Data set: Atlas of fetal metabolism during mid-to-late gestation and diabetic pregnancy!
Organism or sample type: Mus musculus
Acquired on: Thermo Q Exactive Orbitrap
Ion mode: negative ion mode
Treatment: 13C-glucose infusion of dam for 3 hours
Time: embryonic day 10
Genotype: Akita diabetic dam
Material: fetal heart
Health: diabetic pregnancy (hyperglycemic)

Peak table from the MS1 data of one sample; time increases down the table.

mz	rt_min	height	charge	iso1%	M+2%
218.137	3.54	2.1e4	-	-	-
182.949	3.54	2.1e4	-	-	-
182.955	3.59	1.1e5	-	-	-
184.952	3.59	3.9e4	-	-	-
218.092	3.59	3.1e4	-	-	-
404.995	3.59	2.9e4	-	-	-
321.081	3.59	2.3e4	-	-	-
244.130	3.59	1.8e4	-	-	-
231.041	3.59	1.8e4	-	-	-
199.953	3.59	1.5e4	-	-	-
219.100	3.59	1.3e4	-	-	-
121.063	3.64	2.0e5	-	-	-
198.076	3.64	1.6e5	1	11	-
240.085	3.64	1.4e5	-	-	-
281.070	3.64	1.3e5	1	17	-
437.214	3.64	1.2e5	1	23	-
322.077	3.64	8.1e4	-	-	-
429.191	3.64	6.3e4	-	-	-
182.045	3.64	3.4e4	-	-	-
114.019	3.64	3.3e4	-	-	-
344.111	3.64	3.2e4	-	-	-
146.081	3.64	3.1e4	-	-	-
180.041	3.64	3.1e4	-	-	-
327.062	3.64	2.8e4	-	-	-
170.008	3.64	2.6e4	-	-	-
230.101	3.64	1.9e4	-	-	-
165.055	3.64	1.9e4	-	-	-
256.094	3.64	1.8e4	-	-	-
214.988	3.64	1.7e4	-	-	-
125.000	3.70	2.2e5	-	-	-
194.049	3.70	2.0e5	-	-	-
462.191	3.70	2.0e5	1	21	-
392.068	3.70	9.2e4	-	-	-
221.030	3.70	9.0e4	-	-	-
400.054	3.70	7.9e4	-	-	-
109.040	3.70	3.0e4	-	-	-
201.993	3.70	2.8e4	-	-	-
440.141	3.70	2.6e4	-	-	-
188.056	3.70	2.5e4	-	-	-
86.023	3.70	2.0e4	-	-	-
399.058	3.70	2.0e4	-	-	-
257.103	3.70	2.0e4	-	-	-
155.001	3.70	1.6e4	-	-	-
157.050	3.75	1.1e5	-	-	-
177.076	3.75	1.0e5	-	-	-
330.086	3.75	8.3e4	-	-	-
153.029	3.75	8.1e4	-	-	-
184.967	3.75	7.3e4	-	-	-
336.898	3.75	4.9e4	-	-	-
165.029	3.75	4.5e4	-	-	-
218.114	3.75	3.0e4	-	-	-
114.957	3.75	2.4e4	-	-	-
160.024	3.75	1.8e4	-	-	-
239.560	3.75	1.5e4	-	-	-
288.058	3.75	1.4e4	-	-	-
112.050	3.80	1.8e5	-	-	-
208.118	3.80	1.6e5	-	-	-
164.001	3.80	1.1e5	-	-	-
258.921	3.80	8.9e4	-	-	-
276.931	3.80	7.5e4	-	-	-
256.155	3.80	7.4e4	-	-	-
107.060	3.80	7.3e4	-	-	-
298.913	3.80	5.6e4	-	-	-
88.039	3.80	5.4e4	-	-	-
257.139	3.80	3.0e4	-	-	-
284.941	3.80	2.8e4	-	-	-
218.067	3.80	2.6e4	-	-	-
235.953	3.80	1.7e4	-	-	-
118.903	3.80	1.6e4	-	-	-
94.982	3.80	1.5e4	-	-	-
260.129	3.80	1.5e4	-	-	-
243.135	3.80	1.4e4	-	-	-
281.099	3.86	7.7e4	-	-	-
385.128	3.86	6.0e4	-	-	-
170.020	3.86	3.8e4	-	-	-
479.123	3.86	3.0e4	-	-	-
123.019	3.86	2.6e4	-	-	-
253.130	3.86	2.4e4	-	-	-
126.018	3.86	2.3e4	-	-	-
142.086	3.86	1.8e4	-	-	-
190.071	3.91	2.1e5	1	12	-
142.050	3.91	1.4e5	-	-	-
175.060	3.91	7.9e4	-	-	-
158.081	3.91	5.9e4	-	-	-
93.000	3.91	5.7e4	-	-	-
339.983	3.91	4.6e4	-	-	-
103.053	3.91	3.2e4	-	-	-
72.992	3.91	2.8e4	-	-	-
187.999	3.91	2.6e4	-	-	-
202.072	3.91	2.4e4	-	-	-
371.034	3.96	3.6e5	1	19	-
216.087	3.96	7.0e4	-	-	-
79.956	3.96	5.6e4	-	-	-
161.063	3.96	4.1e4	-	-	-
100.003	3.96	3.2e4	-	-	-
131.053	3.96	3.2e4	-	-	-
189.003	3.96	2.7e4	-	-	-
186.011	3.96	2.5e4	-	-	-
245.139	3.96	2.3e4	-	-	-
197.058	3.96	2.2e4	-	-	-
